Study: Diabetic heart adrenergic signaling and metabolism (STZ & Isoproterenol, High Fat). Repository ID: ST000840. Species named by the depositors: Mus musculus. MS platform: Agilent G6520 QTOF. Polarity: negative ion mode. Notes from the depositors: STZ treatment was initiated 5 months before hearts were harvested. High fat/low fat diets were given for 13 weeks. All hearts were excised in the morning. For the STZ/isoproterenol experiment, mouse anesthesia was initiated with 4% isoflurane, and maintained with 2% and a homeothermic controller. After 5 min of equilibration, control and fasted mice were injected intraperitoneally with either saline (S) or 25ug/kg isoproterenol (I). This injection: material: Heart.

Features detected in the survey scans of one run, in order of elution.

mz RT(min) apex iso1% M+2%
613.897 0.75 6.0e2 - -
233.045 0.76 1.1e3 - -
868.608 0.76 8.7e2 - -
286.913 0.78 1.1e3 - -
784.621 0.78 1.0e3 - -
636.212 0.80 6.2e2 - -
230.987 0.81 6.6e2 - -
284.269 0.81 6.1e2 - -
430.973 0.83 7.0e2 - -
332.270 0.85 8.4e2 - -
674.485 0.85 8.4e2 - -
329.290 0.85 6.4e2 - -
235.000 0.85 6.2e2 - -
845.606 0.85 6.0e2 - -
200.892 0.86 6.5e2 - -
826.632 0.86 6.3e2 - -
233.043 0.88 1.2e3 - -
174.060 0.88 7.2e2 - -
227.202 0.88 6.7e2 - -
345.088 0.88 6.3e2 - -
241.217 0.90 6.1e2 - -
465.138 0.91 8.5e2 - -
330.918 0.91 7.7e2 - -
263.004 0.93 6.3e2 - -
392.292 0.95 1.0e3 - -
280.983 0.96 7.3e2 - -
196.908 0.96 6.7e2 - -
845.628 0.96 6.7e2 - -
256.237 0.96 5.9e2 - -
260.920 0.98 6.8e2 - -
174.957 0.98 6.2e2 - -
176.901 1.00 9.2e2 - -
389.309 1.01 6.4e2 - -
157.123 1.03 5.8e2 - -
800.614 1.05 5.9e2 - -
332.273 1.06 6.1e2 - -
196.904 1.08 9.7e2 - -
171.138 1.08 6.1e2 - -
284.268 1.08 6.1e2 - -
274.050 1.10 6.9e2 - -
199.805 1.11 5.8e2 - -
208.072 1.13 1.2e3 - -
265.029 1.15 6.8e2 - -
519.111 1.15 6.2e2 - -
329.290 1.15 5.9e2 - -
850.639 1.18 5.8e2 - -
316.882 1.20 1.1e3 - -
291.090 1.20 1.0e3 - -
1018.967 1.20 6.5e2 - -
198.957 1.21 8.0e2 - -
422.230 1.23 9.2e2 - -
599.233 1.23 8.6e2 - -
345.090 1.23 7.5e2 - -
275.103 1.23 7.0e2 - -
749.595 1.25 6.4e2 - -
176.982 1.28 8.0e2 - -
256.234 1.28 7.1e2 - -
180.994 1.28 6.6e2 - -
430.974 1.30 5.9e2 - -
177.041 1.33 1.1e3 - -
302.930 1.33 5.8e2 - -
210.930 1.35 7.2e2 - -
785.627 1.35 7.0e2 - -
259.925 1.35 6.5e2 - -
230.985 1.36 7.8e2 - -
196.904 1.36 6.7e2 - -
230.917 1.36 5.9e2 - -
314.902 1.40 6.6e2 - -
271.101 1.41 1.3e3 - -
208.070 1.41 1.2e3 - -
248.974 1.41 1.1e3 - -
281.247 1.41 9.3e2 - -
637.207 1.41 7.2e2 - -
329.284 1.41 6.2e2 - -
256.238 1.43 7.2e2 - -
330.920 1.43 7.1e2 - -
265.146 1.43 6.2e2 - -
263.013 1.43 6.1e2 - -
180.990 1.44 7.1e2 - -
227.201 1.44 6.2e2 - -
800.622 1.44 6.1e2 61 -
325.032 1.46 1.2e3 - -
380.978 1.46 6.9e2 - -
647.467 1.48 7.3e2 - -
826.635 1.48 5.8e2 - -
817.581 1.49 9.5e2 - -
234.998 1.49 5.6e2 - -
272.883 1.51 1.2e3 - -
329.291 1.51 7.7e2 - -
259.920 1.53 6.3e2 - -
146.029 1.54 1.0e3 - -
198.954 1.54 9.6e2 - -
291.092 1.54 9.0e2 - -
389.312 1.54 7.3e2 - -
599.526 1.54 6.6e2 - -
784.624 1.56 1.2e3 - -
281.249 1.56 7.5e2 - -
637.214 1.58 8.4e2 - -
714.627 1.58 5.8e2 - -
685.610 1.59 9.9e2 - -
712.627 1.59 6.6e2 - -
711.624 1.59 6.1e2 - -
174.059 1.61 8.9e2 - -
679.346 1.61 6.5e2 - -
180.928 1.63 1.2e3 - -
488.264 1.63 1.2e3 - -
177.043 1.63 1.0e3 - -
516.263 1.63 1.0e3 - -
689.342 1.63 9.5e2 54 -
500.250 1.63 9.3e2 - -
643.349 1.63 7.9e2 - -
755.381 1.63 7.2e2 - -
723.355 1.63 7.2e2 - -
484.237 1.63 6.3e2 - -
717.361 1.63 6.0e2 - -
644.349 1.63 5.8e2 - -
446.236 1.64 1.0e3 - -
138.943 1.64 9.7e2 - -
663.354 1.64 8.6e2 - -
448.256 1.64 8.5e2 - -
289.074 1.64 7.7e2 - -
637.331 1.64 7.7e2 - -
665.329 1.64 7.7e2 - -
617.344 1.64 7.7e2 - -
514.260 1.64 7.6e2 - -
498.257 1.64 7.5e2 - -
360.138 1.64 7.5e2 - -
574.309 1.64 7.1e2 - -
753.361 1.64 7.0e2 - -
556.307 1.64 6.1e2 - -
587.294 1.64 5.7e2 - -
316.066 1.66 1.1e3 - -
665.342 1.66 1.0e3 - -
663.343 1.66 9.8e2 - -
319.090 1.66 9.0e2 - -
699.364 1.66 8.9e2 55 -
541.280 1.66 7.6e2 - -
318.149 1.66 7.5e2 - -
261.128 1.66 6.9e2 - -
737.366 1.66 6.3e2 - -
193.057 1.66 6.1e2 - -
173.959 1.66 6.1e2 - -
288.069 1.68 1.1e3 - -
374.148 1.68 1.0e3 - -
422.111 1.68 1.0e3 - -
294.906 1.68 1.0e3 - -
341.034 1.68 9.9e2 - -
444.236 1.68 9.8e2 - -
404.232 1.68 9.5e2 - -
192.071 1.68 9.1e2 - -
415.177 1.68 9.0e2 - -
664.334 1.68 8.9e2 - -
330.092 1.68 8.6e2 - -
581.359 1.68 7.8e2 - -
518.266 1.68 7.8e2 - -
491.260 1.68 7.8e2 - -
450.108 1.68 7.5e2 - -
421.219 1.68 7.5e2 - -
418.244 1.68 7.1e2 - -
334.137 1.68 6.7e2 - -
352.034 1.68 6.4e2 - -
687.340 1.68 5.6e2 - -
543.282 1.69 1.2e3 - -
253.022 1.69 1.1e3 - -
372.133 1.69 1.0e3 - -
332.100 1.69 1.0e3 - -
204.913 1.69 9.8e2 - -
661.367 1.69 9.7e2 - -
304.066 1.69 8.9e2 - -
528.267 1.69 7.9e2 - -
691.344 1.69 6.7e2 - -
486.249 1.71 1.2e3 - -
198.896 1.71 1.1e3 - -
358.156 1.71 1.1e3 - -
291.104 1.71 9.5e2 - -
459.202 1.71 9.4e2 - -
164.979 1.71 8.9e2 - -
460.223 1.71 8.3e2 - -
263.004 1.71 7.4e2 - -
248.895 1.71 6.9e2 - -
401.183 1.71 6.9e2 - -
664.343 1.71 6.7e2 - -
334.146 1.71 6.0e2 - -
215.035 1.71 5.9e2 - -
292.892 1.71 5.7e2 - -
288.907 1.73 1.0e3 - -
162.963 1.73 1.0e3 - -
389.142 1.73 9.5e2 - -
176.983 1.73 9.0e2 - -
434.287 1.73 8.9e2 - -
697.350 1.73 8.9e2 - -
118.972 1.73 5.7e2 - -
210.932 1.74 8.9e2 - -
156.951 1.74 6.0e2 - -
569.264 1.74 5.7e2 - -
531.284 1.76 1.2e3 - -
256.854 1.76 7.6e2 - -
336.899 1.76 5.6e2 - -
571.266 1.78 6.5e2 - -
488.271 1.79 9.2e2 - -
